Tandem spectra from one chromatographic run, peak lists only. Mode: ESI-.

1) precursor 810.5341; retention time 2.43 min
807.430 <0.25>; 792.407 <0.25>; 760.467 <0.25>; 752.420 <0.25>; 751.433 <0.25>; 736.512 <1.00>; 730.377 <0.25>; 724.324 <0.25>; 656.408 <0.21>; 652.195 <0.21>; 627.301 <0.21>; 626.235 <0.21>; 620.855 <0.21>; 619.298 <0.50>; 618.906 <0.21>; 612.400 <0.21>; 602.343 <0.21>; 595.211 <0.21>; 589.205 <0.21>; 584.392 <0.21>; 575.171 <0.25>; 543.203 <0.50>; 515.218 <0.25>; 293.174 <0.50>; 277.204 <0.25>; 140.988 <0.25>; 122.971 <0.25>; 79.957 <0.25>

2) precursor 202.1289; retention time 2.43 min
154.101 <0.33>; 140.111 <0.29>; 136.015 <0.29>; 135.035 <0.29>; 129.046 <0.29>; 127.085 <0.29>; 126.007 <0.29>; 116.932 <0.33>; 115.083 <1.00>; 112.041 <0.29>; 111.044 <0.33>; 99.921 <0.29>; 97.948 <0.29>; 94.024 <0.33>; 87.007 <0.33>; 81.951 <0.33>; 80.969 <0.29>; 79.952 <0.33>; 68.995 <0.29>; 68.014 <0.29>; 63.995 <0.29>; 61.983 <0.67>; 59.014 <1.00>; 58.031 <0.33>; 57.038 <0.29>; 55.018 <0.33>; 43.018 <0.29>; 42.001 <0.67>

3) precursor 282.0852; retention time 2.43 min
237.994 <0.27>; 223.027 <0.09>; 192.037 <0.09>; 188.994 <0.09>; 175.150 <0.08>; 174.057 <0.09>; 167.032 <0.08>; 166.014 <0.08>; 162.024 <0.09>; 159.965 <0.08>; 157.056 <0.08>; 150.025 <1.00>; 136.002 <0.37>; 134.996 <0.09>; 134.047 <0.46>; 126.900 <0.09>; 124.012 <0.18>; 122.973 <0.09>; 119.974 <0.09>; 106.983 <0.09>; 96.961 <0.18>; 84.050 <0.09>; 80.963 <0.37>; 79.960 <0.18>; 71.014 <0.09>; 61.987 <0.09>; 42.994 <0.08>; 41.998 <0.08>

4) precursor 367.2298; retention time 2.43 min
311.164 <0.69>; 307.136 <0.28>; 233.120 <0.28>; 206.004 <0.28>; 195.105 <0.28>; 185.087 <0.69>; 181.122 <1.00>; 167.072 <0.28>; 157.088 <0.28>; 155.072 <0.41>; 153.126 <0.28>; 135.048 <0.14>; 127.076 <0.14>; 123.079 <0.28>; 119.984 <0.14>; 111.078 <0.69>; 97.065 <0.14>; 96.960 <0.14>; 87.007 <0.14>; 85.026 <0.14>; 83.048 <0.69>; 80.962 <0.14>; 79.964 <0.28>; 73.028 <0.28>; 65.039 <0.14>; 61.990 <0.14>; 59.013 <0.28>; 43.018 <0.14>

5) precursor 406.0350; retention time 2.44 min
122.973 <0.05>; 61.989 <1.00>

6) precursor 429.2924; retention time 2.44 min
369.250 <0.45>; 355.175 <0.05>; 351.234 <1.00>; 349.033 <0.05>; 333.225 <0.77>; 331.206 <0.05>; 297.129 <0.05>; 293.182 <0.05>; 291.073 <0.05>; 284.937 <0.05>; 283.106 <0.05>; 280.040 <0.05>; 271.335 <0.05>; 224.180 <0.11>; 159.058 <0.05>; 152.001 <0.05>; 138.971 <0.05>; 137.984 <0.11>; 124.962 <0.05>; 123.974 <0.05>; 122.976 <0.22>; 119.973 <0.05>; 107.984 <0.05>; 96.961 <0.05>; 94.978 <0.05>; 75.007 <0.05>; 61.991 <0.11>; 59.017 <0.22>

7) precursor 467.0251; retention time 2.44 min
122.976 <1.00>; 94.979 <0.06>; 79.959 <0.07>

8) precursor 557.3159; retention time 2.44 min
539.198 <0.33>; 531.271 <0.67>; 513.217 <0.33>; 483.289 <0.67>; 465.227 <0.33>; 412.073 <0.29>; 411.158 <0.29>; 401.721 <0.29>; 395.998 <0.29>; 395.053 <0.29>; 394.914 <0.29>; 394.074 <0.29>; 383.927 <0.29>; 378.978 <0.29>; 373.024 <0.29>; 372.202 <0.33>; 370.039 <0.33>; 369.013 <0.29>; 363.186 <0.29>; 361.076 <0.29>; 357.180 <0.29>; 329.245 <0.67>; 303.243 <0.33>; 171.009 <0.33>; 152.994 <0.67>; 137.977 <0.33>; 122.975 <1.00>; 116.931 <0.67>

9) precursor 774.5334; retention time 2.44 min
715.426 <1.00>; 715.189 <0.50>; 712.399 <0.50>; 700.421 <0.50>; 671.406 <0.43>; 668.212 <0.43>; 656.757 <0.43>; 653.459 <0.43>; 650.151 <0.50>; 649.137 <0.43>; 645.448 <0.43>; 637.326 <0.43>; 634.381 <0.43>; 631.404 <0.43>; 620.421 <0.43>; 580.295 <0.50>; 557.315 <0.50>; 484.262 <0.50>; 483.270 <0.50>; 470.163 <0.50>; 293.165 <0.50>; 241.222 <1.00>; 198.055 <0.43>; 165.975 <0.43>; 139.077 <0.43>; 137.992 <0.50>; 124.971 <0.43>; 122.979 <0.50>

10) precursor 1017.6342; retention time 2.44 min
999.471 <0.20>; 957.554 <1.00>; 774.486 <0.80>; 774.338 <0.40>; 717.389 <0.17>; 716.136 <0.17>; 715.418 <0.17>; 714.449 <0.17>; 707.688 <0.17>; 699.361 <0.40>; 692.359 <0.17>; 681.332 <0.80>; 673.494 <0.17>; 673.330 <0.20>; 673.126 <0.17>; 655.354 <0.20>; 397.148 <0.60>; 382.043 <0.17>; 379.120 <0.20>; 375.890 <0.17>; 339.035 <0.17>; 323.101 <0.17>; 301.213 <0.80>; 293.177 <0.17>; 289.218 <0.17>; 287.080 <0.17>; 275.184 <0.20>; 137.987 <0.17>

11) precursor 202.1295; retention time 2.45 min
172.117 <0.50>; 131.025 <0.43>; 129.052 <0.43>; 122.023 <0.43>; 116.952 <0.50>; 115.087 <1.00>; 113.022 <0.43>; 111.042 <0.43>; 108.024 <1.00>; 107.045 <0.43>; 99.924 <0.50>; 94.029 <0.43>; 93.009 <0.43>; 87.011 <0.43>; 85.012 <0.43>; 81.958 <0.43>; 79.957 <0.43>; 73.031 <0.50>; 67.033 <0.43>; 61.990 <0.50>; 59.015 <0.50>; 58.034 <0.43>; 55.021 <1.00>; 46.994 <0.43>; 45.992 <0.43>; 43.020 <1.00>; 42.000 <1.00>; 41.006 <0.43>

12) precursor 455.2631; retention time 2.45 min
437.312 <0.12>; 375.038 <0.06>; 351.239 <0.06>; 333.230 <0.12>; 311.171 <0.06>; 309.065 <0.05>; 308.194 <0.05>; 301.120 <0.05>; 297.240 <0.05>; 297.032 <0.05>; 292.965 <0.05>; 290.955 <0.05>; 287.092 <0.05>; 284.083 <0.05>; 280.111 <0.05>; 269.195 <0.05>; 267.991 <0.05>; 266.092 <0.05>; 262.045 <0.05>; 258.061 <0.05>; 252.176 <0.05>; 227.197 <1.00>; 227.030 <0.06>; 171.011 <0.06>; 155.023 <0.06>; 152.988 <0.06>; 122.976 <0.24>; 61.986 <0.18>

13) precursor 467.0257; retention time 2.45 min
122.974 <1.00>; 94.980 <0.07>; 79.957 <0.08>

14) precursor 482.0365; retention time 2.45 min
137.984 <1.00>; 122.974 <0.23>; 80.963 <0.06>; 79.953 <0.07>

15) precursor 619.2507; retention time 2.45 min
589.198 <0.08>; 587.184 <0.08>; 581.260 <0.08>; 575.228 <0.30>; 574.231 <0.08>; 557.274 <0.08>; 556.210 <0.08>; 545.218 <0.15>; 543.202 <1.00>; 541.245 <0.15>; 525.177 <0.08>; 515.209 <0.30>; 501.235 <0.08>; 485.209 <0.15>; 483.656 <0.08>; 469.203 <0.08>; 459.245 <0.15>; 458.236 <0.08>; 457.214 <0.08>; 303.230 <0.08>; 238.997 <0.08>; 152.990 <0.08>; 140.983 <0.08>; 137.987 <0.30>; 134.888 <0.08>; 122.979 <0.08>; 93.968 <0.08>; 80.966 <0.15>

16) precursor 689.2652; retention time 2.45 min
689.263 <0.06>; 543.202 <0.06>; 205.031 <0.04>; 182.919 <0.04>; 122.974 <1.00>; 94.980 <0.08>; 79.957 <0.06>

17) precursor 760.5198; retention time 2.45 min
728.444 <0.13>; 716.237 <0.13>; 710.438 <0.20>; 701.410 <0.55>; 700.261 <0.07>; 689.374 <0.07>; 686.433 <0.27>; 684.387 <0.07>; 684.244 <0.13>; 657.384 <0.07>; 656.260 <0.20>; 642.231 <0.07>; 639.186 <0.07>; 629.146 <0.07>; 591.206 <0.07>; 550.244 <0.07>; 484.290 <0.13>; 461.183 <0.07>; 452.290 <0.07>; 434.246 <0.07>; 325.201 <0.13>; 311.184 <0.07>; 297.168 <0.07>; 293.174 <0.39>; 255.234 <0.07>; 227.195 <1.00>; 137.987 <0.07>; 122.976 <0.13>

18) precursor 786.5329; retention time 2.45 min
760.467 <0.47>; 760.250 <0.04>; 759.246 <0.04>; 758.836 <0.04>; 736.446 <0.04>; 728.247 <0.04>; 727.379 <0.04>; 712.463 <1.00>; 710.409 <0.04>; 701.403 <0.11>; 686.451 <0.04>; 684.222 <0.04>; 657.369 <0.04>; 640.345 <0.03>; 639.417 <0.03>; 632.224 <0.03>; 625.908 <0.03>; 624.218 <0.03>; 619.284 <0.03>; 616.109 <0.03>; 607.198 <0.03>; 603.219 <0.03>; 550.287 <0.04>; 325.188 <0.04>; 303.228 <0.11>; 227.206 <0.04>; 201.150 <0.08>; 122.971 <0.04>

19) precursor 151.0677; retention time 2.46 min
120.045 <0.17>; 118.903 <0.40>; 108.030 <0.20>; 92.029 <0.20>; 81.959 <0.17>; 79.960 <0.20>; 78.985 <0.17>; 76.967 <0.20>; 65.005 <0.17>; 61.988 <0.60>; 59.015 <1.00>; 43.001 <0.20>; 42.005 <0.20>

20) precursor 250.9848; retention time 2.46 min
207.000 <0.25>; 189.002 <0.50>; 166.018 <0.25>; 151.996 <0.25>; 144.943 <0.25>; 140.007 <0.25>; 136.015 <0.50>; 124.008 <0.50>; 122.973 <1.00>; 109.041 <0.21>; 101.061 <0.21>; 99.999 <0.25>; 96.961 <0.21>; 94.983 <0.50>; 92.057 <0.21>; 87.007 <0.21>; 86.023 <0.21>; 84.990 <0.21>; 80.919 <0.21>; 79.960 <0.25>; 72.991 <0.50>; 71.010 <0.21>; 64.974 <0.21>; 63.961 <0.21>; 61.990 <0.50>; 59.013 <1.00>; 57.033 <0.21>; 44.999 <0.25>

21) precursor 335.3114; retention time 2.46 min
327.175 <0.67>; 265.052 <0.33>; 250.910 <0.33>; 232.048 <0.29>; 231.105 <0.29>; 230.074 <0.29>; 228.088 <0.29>; 222.131 <0.29>; 217.059 <0.29>; 211.143 <0.29>; 209.079 <0.29>; 206.039 <0.29>; 204.995 <0.29>; 201.108 <0.33>; 193.040 <0.29>; 191.026 <0.33>; 183.142 <0.33>; 175.998 <0.33>; 152.994 <0.33>; 137.987 <1.00>; 132.053 <0.29>; 129.095 <0.29>; 124.007 <0.33>; 122.978 <0.33>; 119.021 <0.33>; 96.961 <0.33>; 80.962 <0.67>; 59.014 <0.67>

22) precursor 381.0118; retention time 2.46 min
321.061 <0.25>; 317.067 <0.25>; 299.046 <0.25>; 283.004 <0.25>; 273.053 <0.25>; 255.045 <0.50>; 241.166 <0.25>; 237.162 <0.21>; 232.164 <0.21>; 230.047 <0.25>; 229.148 <0.21>; 213.075 <0.21>; 165.096 <0.25>; 149.979 <0.25>; 145.063 <0.25>; 137.987 <0.25>; 137.061 <0.25>; 136.941 <1.00>; 124.012 <0.25>; 122.976 <0.75>; 113.030 <0.25>; 109.064 <0.25>; 101.017 <0.25>; 94.979 <0.25>; 91.043 <0.25>; 79.960 <0.25>; 61.991 <0.25>; 59.014 <0.50>

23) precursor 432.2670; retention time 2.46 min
370.250 <0.03>; 352.165 <0.03>; 303.226 <0.03>; 281.031 <0.03>; 271.076 <0.03>; 242.105 <0.03>; 202.994 <0.03>; 196.011 <0.03>; 171.051 <0.07>; 170.073 <0.03>; 141.991 <0.07>; 137.987 <0.07>; 123.980 <0.03>; 122.979 <0.03>; 119.944 <0.03>; 88.000 <0.03>; 87.010 <0.07>; 61.988 <1.00>; 59.015 <0.03>; 45.996 <0.03>

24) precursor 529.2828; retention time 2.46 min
499.289 <0.29>; 485.113 <0.10>; 483.048 <0.10>; 469.310 <0.10>; 469.207 <0.10>; 467.273 <0.10>; 415.163 <0.10>; 371.221 <0.10>; 369.005 <0.10>; 346.068 <0.08>; 343.266 <0.08>; 336.292 <0.20>; 333.297 <0.08>; 314.186 <0.10>; 310.045 <0.10>; 301.220 <1.00>; 257.229 <0.10>; 241.019 <0.10>; 227.032 <0.10>; 203.174 <0.10>; 161.014 <0.10>; 158.936 <0.10>; 152.995 <0.20>; 144.073 <0.10>; 135.032 <0.10>; 122.979 <0.10>; 80.961 <0.10>; 61.987 <0.39>

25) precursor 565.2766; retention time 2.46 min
547.239 <0.04>; 521.252 <0.04>; 499.293 <0.06>; 483.273 <1.00>; 406.212 <0.03>; 308.991 <0.03>; 255.232 <0.18>; 227.032 <0.05>; 122.973 <0.03>; 112.957 <0.03>

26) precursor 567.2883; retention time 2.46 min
565.239 <0.48>; 547.226 <0.10>; 537.258 <0.15>; 523.272 <1.00>; 508.238 <0.15>; 507.303 <0.10>; 505.258 <0.57>; 499.271 <0.10>; 494.178 <0.10>; 490.240 <0.15>; 489.236 <0.10>; 485.271 <0.31>; 483.267 <0.65>; 463.253 <0.24>; 299.090 <0.10>; 267.023 <0.32>; 255.234 <0.15>; 227.034 <0.55>; 197.000 <0.05>; 162.057 <0.05>; 152.999 <0.10>; 137.987 <0.10>; 126.895 <0.05>; 122.976 <0.20>; 114.922 <0.05>; 112.948 <0.05>; 79.960 <0.05>; 61.989 <0.10>

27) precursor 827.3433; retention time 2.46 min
567.258 <0.03>; 483.270 <1.00>

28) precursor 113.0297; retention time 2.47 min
95.951 <1.00>; 84.025 <0.05>; 79.957 <0.24>; 68.998 <0.10>; 66.001 <0.04>; 59.972 <0.04>; 59.014 <0.04>; 55.019 <0.05>; 45.000 <0.05>; 42.000 <0.10>; 41.011 <0.05>

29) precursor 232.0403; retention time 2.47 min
152.072 <1.00>; 124.005 <0.04>; 123.048 <0.03>; 122.035 <0.31>; 80.964 <0.08>; 79.955 <0.09>

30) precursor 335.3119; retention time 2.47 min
215.102 <0.43>; 211.137 <0.43>; 207.143 <0.43>; 205.114 <0.43>; 203.014 <0.43>; 195.033 <0.43>; 192.176 <0.43>; 189.027 <0.50>; 187.044 <0.50>; 185.068 <0.43>; 159.081 <1.00>; 142.049 <1.00>; 137.985 <1.00>; 122.982 <0.50>; 113.021 <0.50>; 106.039 <0.43>; 98.009 <0.43>; 93.974 <0.43>; 86.058 <0.43>; 83.018 <0.43>; 80.963 <0.43>; 79.955 <0.50>; 74.007 <0.43>; 71.014 <0.43>; 68.996 <0.43>; 59.016 <0.50>; 58.030 <0.50>; 41.003 <0.43>

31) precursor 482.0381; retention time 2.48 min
137.987 <1.00>; 119.975 <0.03>; 80.964 <0.06>; 79.956 <0.06>

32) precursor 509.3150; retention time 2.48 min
449.185 <0.04>; 417.235 <0.07>; 281.243 <1.00>; 230.098 <0.05>; 227.036 <0.14>; 152.995 <0.20>; 137.984 <0.07>; 122.976 <0.04>

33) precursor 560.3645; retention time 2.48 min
514.326 <0.04>; 509.284 <0.23>; 357.283 <0.20>; 335.301 <1.00>; 281.246 <0.17>; 242.052 <0.06>; 196.035 <0.06>; 140.017 <0.04>; 122.975 <0.07>; 59.015 <0.04>; 44.998 <0.11>

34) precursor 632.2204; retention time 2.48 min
559.108 <0.06>; 335.293 <0.12>; 303.231 <0.04>; 288.053 <0.04>; 169.081 <0.04>; 153.001 <0.04>; 122.976 <1.00>; 94.979 <0.06>; 79.957 <0.06>

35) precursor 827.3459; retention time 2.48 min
483.270 <1.00>

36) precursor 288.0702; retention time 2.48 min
192.117 <0.06>; 188.081 <0.06>; 184.966 <0.06>; 181.003 <0.06>; 179.991 <0.06>; 178.991 <0.06>; 165.016 <0.06>; 156.036 <0.06>; 152.004 <0.26>; 146.028 <0.06>; 144.956 <0.06>; 139.093 <0.06>; 137.985 <0.06>; 125.929 <0.06>; 124.005 <0.54>; 122.982 <0.06>; 106.981 <0.13>; 106.046 <0.06>; 95.980 <0.06>; 94.977 <0.06>; 88.039 <0.06>; 87.051 <0.06>; 83.026 <0.06>; 80.961 <0.13>; 79.962 <0.06>; 61.989 <1.00>; 60.050 <0.06>; 59.019 <0.06>

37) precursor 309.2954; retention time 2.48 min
291.252 <0.33>; 288.076 <0.33>; 245.023 <0.33>; 237.166 <0.33>; 229.082 <0.33>; 224.071 <0.67>; 217.015 <0.33>; 208.111 <0.33>; 205.067 <0.33>; 187.119 <0.29>; 183.136 <0.33>; 180.087 <0.29>; 179.113 <1.00>; 166.030 <0.33>; 162.103 <0.33>; 161.095 <0.67>; 151.084 <0.33>; 131.075 <0.33>; 124.005 <0.33>; 122.973 <0.67>; 110.023 <0.33>; 106.984 <0.67>; 104.035 <0.67>; 96.954 <0.33>; 94.972 <0.33>; 78.919 <0.33>; 61.990 <1.00>; 59.015 <1.00>

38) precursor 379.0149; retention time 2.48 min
317.044 <0.33>; 309.275 <1.00>; 283.259 <0.67>; 257.073 <0.33>; 247.032 <0.29>; 243.021 <0.29>; 241.097 <0.33>; 239.964 <0.33>; 198.088 <0.33>; 183.109 <0.33>; 181.131 <0.33>; 179.047 <0.33>; 167.030 <0.33>; 163.004 <0.67>; 151.056 <0.33>; 144.081 <0.67>; 143.081 <0.33>; 137.987 <0.33>; 137.061 <0.33>; 136.942 <0.67>; 127.044 <0.33>; 124.008 <0.33>; 122.977 <1.00>; 119.048 <0.33>; 115.016 <0.33>; 113.027 <0.67>; 85.030 <0.67>; 59.017 <0.33>

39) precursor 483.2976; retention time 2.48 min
255.233 <1.00>; 227.034 <0.04>; 152.995 <0.07>

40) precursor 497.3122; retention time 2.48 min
483.273 <1.00>; 255.231 <0.84>; 152.992 <0.03>

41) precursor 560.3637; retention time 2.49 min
357.285 <0.18>; 335.293 <1.00>; 242.050 <0.05>; 196.040 <0.04>; 122.971 <0.04>; 59.012 <0.04>; 44.998 <0.13>

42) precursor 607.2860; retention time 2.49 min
560.333 <0.07>; 357.285 <0.04>; 335.287 <0.16>; 242.048 <0.04>; 122.971 <1.00>; 94.982 <0.07>; 79.960 <0.04>; 61.988 <0.04>

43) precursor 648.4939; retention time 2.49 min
566.244 <0.03>; 484.283 <0.03>; 464.321 <0.12>; 446.309 <0.03>; 201.146 <1.00>; 196.034 <0.08>; 140.984 <0.03>; 137.980 <0.03>; 122.976 <0.07>

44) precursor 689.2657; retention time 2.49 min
648.456 <0.37>; 629.131 <0.04>; 464.318 <0.04>; 205.037 <0.04>; 201.154 <0.09>; 122.976 <1.00>; 80.966 <0.04>; 79.961 <0.04>

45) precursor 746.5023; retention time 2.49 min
744.127 <0.67>; 710.292 <0.33>; 702.270 <0.33>; 689.406 <0.67>; 689.218 <0.33>; 686.384 <0.33>; 686.207 <0.33>; 683.321 <0.33>; 672.403 <1.00>; 666.306 <0.33>; 617.389 <0.33>; 613.318 <0.29>; 607.308 <0.29>; 605.035 <0.29>; 603.328 <0.29>; 597.083 <0.29>; 586.115 <0.29>; 584.177 <0.29>; 575.126 <0.33>; 490.211 <0.33>; 452.245 <0.33>; 311.188 <0.33>; 298.958 <0.33>; 293.174 <0.67>; 267.191 <0.33>; 262.018 <0.33>; 146.961 <0.33>; 122.970 <0.33>

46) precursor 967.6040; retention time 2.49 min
967.602 <0.07>; 931.484 <0.04>; 889.570 <0.04>; 788.028 <0.03>; 784.297 <0.03>; 762.261 <0.03>; 748.934 <0.03>; 746.452 <0.18>; 746.202 <0.03>; 745.930 <0.03>; 745.485 <0.03>; 744.698 <0.03>; 744.154 <0.03>; 740.188 <0.03>; 733.405 <0.03>; 676.443 <0.03>; 674.434 <0.03>; 673.398 <0.03>; 672.611 <0.03>; 663.432 <0.03>; 661.345 <0.03>; 617.382 <0.07>; 484.252 <0.04>; 483.260 <1.00>; 481.769 <0.07>; 255.227 <0.04>; 137.982 <0.04>; 122.970 <0.04>

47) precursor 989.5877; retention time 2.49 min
971.492 <0.14>; 967.576 <0.14>; 967.418 <0.14>; 853.199 <0.14>; 798.330 <0.12>; 797.878 <0.12>; 783.872 <0.12>; 772.394 <0.12>; 769.440 <0.12>; 680.968 <0.12>; 505.241 <0.14>; 483.273 <1.00>; 463.812 <0.12>; 341.996 <0.12>; 331.270 <0.12>; 328.022 <0.14>; 322.997 <0.12>; 313.147 <0.12>; 287.061 <0.12>; 283.957 <0.14>; 255.231 <0.14>; 246.994 <0.12>; 242.921 <0.12>; 223.039 <0.12>; 207.937 <0.12>; 206.016 <0.12>; 148.016 <0.12>; 140.988 <0.12>

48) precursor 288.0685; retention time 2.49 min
180.036 <0.05>; 152.002 <0.08>; 124.011 <0.19>; 122.977 <0.08>; 106.988 <0.05>; 80.967 <0.05>; 79.960 <0.08>; 61.989 <1.00>

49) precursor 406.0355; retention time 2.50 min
61.989 <1.00>

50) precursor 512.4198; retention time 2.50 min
452.338 <0.25>; 309.275 <1.00>; 307.259 <0.04>; 61.988 <0.04>; 59.012 <0.21>

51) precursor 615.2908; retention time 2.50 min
597.224 <0.13>; 579.228 <0.09>; 539.154 <0.09>; 537.208 <0.09>; 525.237 <0.09>; 455.227 <0.13>; 452.323 <0.17>; 329.237 <0.04>; 313.035 <0.13>; 309.277 <1.00>; 308.324 <0.09>; 307.254 <0.09>; 301.222 <0.09>; 277.223 <0.09>; 271.071 <0.13>; 257.001 <0.04>; 253.009 <0.04>; 238.998 <0.09>; 171.005 <0.17>; 162.044 <0.04>; 161.938 <0.04>; 152.997 <0.29>; 141.019 <0.09>; 137.982 <0.04>; 122.981 <0.04>; 78.959 <0.09>; 61.989 <0.04>; 59.010 <0.04>

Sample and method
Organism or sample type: Haliotis discus hannai
Acquired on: ABI Sciex 5600 TripleTOF
Acclimation: 30 °C for 62 days
Treatment: 31 °C acute heat for 3 hours
Method: negative ion mode, HILIC
Material: hepatopancreas
Sample: heat exposure: group H exposure to 31°C for 3hours; chromatography: HILIC; Acquity UPLC BEH Amide (100 x 2.1mm, 1.7µm)
Project: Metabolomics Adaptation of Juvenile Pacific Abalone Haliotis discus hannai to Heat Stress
